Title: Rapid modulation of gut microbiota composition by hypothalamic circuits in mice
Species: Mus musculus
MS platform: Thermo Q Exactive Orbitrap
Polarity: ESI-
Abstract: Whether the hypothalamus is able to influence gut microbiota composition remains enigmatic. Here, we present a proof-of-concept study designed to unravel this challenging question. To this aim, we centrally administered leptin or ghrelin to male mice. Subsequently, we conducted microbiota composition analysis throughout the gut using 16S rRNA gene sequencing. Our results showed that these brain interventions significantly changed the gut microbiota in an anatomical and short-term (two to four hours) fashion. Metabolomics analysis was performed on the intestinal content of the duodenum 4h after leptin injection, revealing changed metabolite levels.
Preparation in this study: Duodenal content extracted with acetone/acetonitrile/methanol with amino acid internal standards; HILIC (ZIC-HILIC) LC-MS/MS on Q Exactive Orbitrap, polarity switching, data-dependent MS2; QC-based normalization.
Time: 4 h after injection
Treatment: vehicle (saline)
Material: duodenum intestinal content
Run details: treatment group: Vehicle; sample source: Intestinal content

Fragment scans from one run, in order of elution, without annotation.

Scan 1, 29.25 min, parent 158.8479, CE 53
Very strong (over 70%)	158.8485
Strong (30 to 70%)	53.5078 56.7155 66.4235 73.2430 80.7432 85.6862 91.9940 108.2110 135.4679

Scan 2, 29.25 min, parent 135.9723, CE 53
Very strong (over 70%)	61.9884
Medium (10 to 30%)	91.9908
Weak (up to 10%)	55.0300 135.9720

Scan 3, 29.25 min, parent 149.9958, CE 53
Very strong (over 70%)	59.6821 78.9822 91.2220 91.9902 103.3576 140.9704

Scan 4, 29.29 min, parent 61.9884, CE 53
Very strong (over 70%)	61.9884

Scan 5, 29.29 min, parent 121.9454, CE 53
Very strong (over 70%)	61.9885
Weak (up to 10%)	86.0703 93.0428

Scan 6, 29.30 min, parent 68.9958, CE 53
Very strong (over 70%)	51.2606 54.5087 59.9215

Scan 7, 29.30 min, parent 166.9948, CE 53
Very strong (over 70%)	68.9960
Strong (30 to 70%)	91.9922
Medium (10 to 30%)	65.0666 141.1678

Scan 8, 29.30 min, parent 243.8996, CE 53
Very strong (over 70%)	61.9885
Medium (10 to 30%)	91.9889 91.9944 127.9479

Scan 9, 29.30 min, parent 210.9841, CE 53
Very strong (over 70%)	65.2518 77.9275 80.8345 83.4658 108.8063 124.6633
Strong (30 to 70%)	50.3730 51.2414

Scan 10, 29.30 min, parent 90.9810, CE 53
Very strong (over 70%)	69.7400 70.8432 77.0482 87.5987

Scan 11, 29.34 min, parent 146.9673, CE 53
Very strong (over 70%)	61.9884

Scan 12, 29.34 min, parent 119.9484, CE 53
Very strong (over 70%)	61.9884

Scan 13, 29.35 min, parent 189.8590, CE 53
Very strong (over 70%)	61.9884
Strong (30 to 70%)	143.8667 161.8772
Weak (up to 10%)	63.0589 189.8595

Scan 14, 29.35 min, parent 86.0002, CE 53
Very strong (over 70%)	86.0003
Weak (up to 10%)	50.8675 69.0765 75.8198

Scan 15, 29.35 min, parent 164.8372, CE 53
Very strong (over 70%)	164.8373
Medium (10 to 30%)	52.0004 61.9883 63.0742

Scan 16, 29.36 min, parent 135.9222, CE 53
Very strong (over 70%)	61.9884
Weak (up to 10%)	55.3662 58.6700 72.6527 78.3881 82.3122 83.1501 126.1675

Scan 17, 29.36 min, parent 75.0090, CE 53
Very strong (over 70%)	75.0090
Medium (10 to 30%)	54.7198 58.3654 72.1423

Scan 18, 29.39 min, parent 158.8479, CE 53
Very strong (over 70%)	91.9901
Strong (30 to 70%)	52.5629 71.7140 84.0755

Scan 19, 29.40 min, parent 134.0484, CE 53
Very strong (over 70%)	134.0487
Strong (30 to 70%)	107.0378
Medium (10 to 30%)	60.0409 75.0459 90.9994 126.0118

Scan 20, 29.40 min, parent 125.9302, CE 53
Very strong (over 70%)	91.9928 125.9311
Strong (30 to 70%)	58.0848 67.6399 71.3121 79.7039

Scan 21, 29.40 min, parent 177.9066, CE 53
Very strong (over 70%)	61.9883
Medium (10 to 30%)	65.0589 91.9934 119.9485

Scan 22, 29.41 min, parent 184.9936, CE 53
Very strong (over 70%)	68.9960
Strong (30 to 70%)	114.9919
Medium (10 to 30%)	53.6313 54.6643 61.1311 87.0074 96.6345 117.3641 149.7152 164.3188

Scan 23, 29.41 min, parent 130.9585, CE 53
Very strong (over 70%)	91.9916
Strong (30 to 70%)	68.7133 70.4492 106.8184

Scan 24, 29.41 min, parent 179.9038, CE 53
Very strong (over 70%)	61.9883
Medium (10 to 30%)	73.9395 94.9258 134.1309 137.8949

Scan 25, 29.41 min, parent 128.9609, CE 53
Very strong (over 70%)	84.9437
Medium (10 to 30%)	50.8770 65.8381 72.6896 73.7415 88.2967 91.9909 99.2342 107.6960

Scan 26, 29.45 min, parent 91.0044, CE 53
Very strong (over 70%)	52.2351 57.4025 79.1249

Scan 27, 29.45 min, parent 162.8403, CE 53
Very strong (over 70%)	61.9883
Strong (30 to 70%)	162.8406
Weak (up to 10%)	51.4203 63.2864 63.2959 76.1395 78.2147 80.6167 83.3398 86.7213 116.1389

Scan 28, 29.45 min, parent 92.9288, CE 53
Very strong (over 70%)	65.0147 92.9289
Strong (30 to 70%)	64.0067

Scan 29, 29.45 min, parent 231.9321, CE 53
Very strong (over 70%)	61.9884
Medium (10 to 30%)	99.9268
Weak (up to 10%)	184.0309 199.8191

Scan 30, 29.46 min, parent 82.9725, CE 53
Very strong (over 70%)	57.2299 66.3359

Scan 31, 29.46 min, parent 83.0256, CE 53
Very strong (over 70%)	83.0257
Medium (10 to 30%)	60.6363 64.5833
Weak (up to 10%)	51.3827 69.8001

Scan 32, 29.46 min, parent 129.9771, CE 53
Very strong (over 70%)	61.9883
Weak (up to 10%)	73.0184 91.9904 123.1656

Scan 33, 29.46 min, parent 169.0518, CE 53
Very strong (over 70%)	79.9577 169.0520
Strong (30 to 70%)	65.9261 89.8827 141.1671

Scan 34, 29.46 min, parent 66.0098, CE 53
Very strong (over 70%)	66.0098
Weak (up to 10%)	50.3913 51.9531 61.9926 63.9431

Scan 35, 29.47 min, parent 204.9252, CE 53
Very strong (over 70%)	61.9884
Weak (up to 10%)	62.3664 66.7042 73.1906 77.1406 81.1668 91.9929 117.1346 119.3579 150.4644 176.6788

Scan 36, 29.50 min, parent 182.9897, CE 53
Very strong (over 70%)	68.9959
Medium (10 to 30%)	112.9872

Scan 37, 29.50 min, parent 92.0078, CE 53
Very strong (over 70%)	59.8696 60.9317 87.3977

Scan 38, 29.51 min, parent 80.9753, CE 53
Very strong (over 70%)	54.9689 62.5895 63.4167 63.4390 68.4800 76.6494

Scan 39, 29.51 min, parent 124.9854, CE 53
Very strong (over 70%)	61.9884
Weak (up to 10%)	79.8497 83.1699 91.9916 96.9612

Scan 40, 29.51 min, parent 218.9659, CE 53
Very strong (over 70%)	61.9886 68.9960
Medium (10 to 30%)	60.8946 78.0849 91.9918

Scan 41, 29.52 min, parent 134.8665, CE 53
Very strong (over 70%)	134.8668
Strong (30 to 70%)	92.0263
Medium (10 to 30%)	65.0147 66.0100 109.0382

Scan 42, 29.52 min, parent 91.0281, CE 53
Very strong (over 70%)	86.3202

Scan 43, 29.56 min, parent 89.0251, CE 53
Very strong (over 70%)	89.0252
Weak (up to 10%)	50.3701 57.1588 57.4417 58.4772 68.2222

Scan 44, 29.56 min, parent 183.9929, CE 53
Very strong (over 70%)	68.9959
Strong (30 to 70%)	69.9993
Medium (10 to 30%)	113.9906
Weak (up to 10%)	112.9870 126.9427

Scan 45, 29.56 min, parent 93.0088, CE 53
Very strong (over 70%)	65.0148 93.0107
Strong (30 to 70%)	65.9988
Medium (10 to 30%)	52.9604

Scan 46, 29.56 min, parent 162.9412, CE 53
Very strong (over 70%)	61.9884
Weak (up to 10%)	55.2741 113.4213 124.7992 151.0883

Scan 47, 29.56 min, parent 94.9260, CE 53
Very strong (over 70%)	94.9260
Medium (10 to 30%)	73.2853

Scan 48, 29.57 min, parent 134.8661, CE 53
Very strong (over 70%)	134.8666
Strong (30 to 70%)	65.0146 92.0263
Medium (10 to 30%)	89.0252 91.9894 128.0070
Weak (up to 10%)	66.0099

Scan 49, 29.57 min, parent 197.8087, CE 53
Very strong (over 70%)	61.9885 162.8411
Strong (30 to 70%)	68.9959 91.9890
Medium (10 to 30%)	170.8877

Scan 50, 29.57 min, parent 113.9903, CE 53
Very strong (over 70%)	53.0483 59.8218 60.2135 68.9957 79.8259 80.0198 82.4063 87.8216

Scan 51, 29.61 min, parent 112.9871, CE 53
Very strong (over 70%)	68.9959
Weak (up to 10%)	112.9872

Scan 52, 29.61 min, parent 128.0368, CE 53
Very strong (over 70%)	128.0372
Medium (10 to 30%)	86.9645 94.8768
Weak (up to 10%)	55.9059 123.0137

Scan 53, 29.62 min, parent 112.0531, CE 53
Very strong (over 70%)	112.0533
Medium (10 to 30%)	50.1035 50.5556 53.0072 56.4099 69.4480 86.7192 99.5337

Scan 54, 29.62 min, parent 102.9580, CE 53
Very strong (over 70%)	61.9885 91.9914
Strong (30 to 70%)	57.8019 71.2268 71.6619 88.3766 88.4875 95.5082

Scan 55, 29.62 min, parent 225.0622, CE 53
Very strong (over 70%)	51.3972 63.9490 64.4498 154.5210 181.8061 192.5526

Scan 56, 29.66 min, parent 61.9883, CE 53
Very strong (over 70%)	61.9884

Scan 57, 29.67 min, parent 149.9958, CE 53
Very strong (over 70%)	149.9957
Strong (30 to 70%)	106.0062
Medium (10 to 30%)	51.0689 91.9913 97.0182 140.9821

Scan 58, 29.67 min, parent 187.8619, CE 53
Very strong (over 70%)	61.9883
Strong (30 to 70%)	141.8696 159.8802
Weak (up to 10%)	91.9910

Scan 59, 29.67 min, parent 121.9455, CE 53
Very strong (over 70%)	61.9885
Weak (up to 10%)	63.9927 68.9615 91.9910 94.0308 103.9200 104.9007

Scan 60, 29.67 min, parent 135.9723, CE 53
Very strong (over 70%)	61.9884
Medium (10 to 30%)	91.9946 135.9722
Weak (up to 10%)	91.9895
